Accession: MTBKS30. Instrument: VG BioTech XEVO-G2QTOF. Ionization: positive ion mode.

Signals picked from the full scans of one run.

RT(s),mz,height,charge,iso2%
258,741.404,1.1e3,-,-
258,952.282,1.0e3,-,-
258,466.183,9.3e2,-,-
258,236.144,8.8e2,-,-
258,528.223,7.4e2,-,-
258,314.137,6.0e2,-,-
259,449.102,7.1e2,-,-
259,169.089,6.1e2,-,-
259,236.140,8.3e2,-,-
259,952.266,7.3e2,-,-
259,526.207,1.3e3,-,-
259,401.160,1.1e3,-,-
259,254.153,1.1e3,-,-
259,207.066,7.8e2,-,-
259,406.200,7.5e2,1,-
259,1186.418,6.7e2,-,-
259,590.274,5.8e2,-,-
259,267.177,5.5e2,-,-
259,191.144,1.7e3,-,-
259,963.277,1.3e3,-,-
259,503.266,1.4e3,1,-
259,607.275,9.9e2,-,-
259,1185.362,1.5e3,-,-
259,609.280,6.8e2,-,-
259,169.082,5.3e2,-,-
259,1186.394,1.2e3,1,-
260,406.206,8.3e2,-,-
260,265.107,8.3e2,-,-
260,858.373,7.2e2,1,-
260,467.235,6.3e2,-,-
260,753.323,5.9e2,-,-
260,303.051,5.8e2,-,-
260,453.275,5.6e2,-,-
260,158.962,8.5e2,-,-
260,267.173,7.7e2,-,-
260,453.257,7.2e2,-,-
260,401.162,1.5e3,-,-
260,608.277,1.7e3,-,-
260,625.284,1.0e3,-,-
260,625.306,5.6e2,-,-
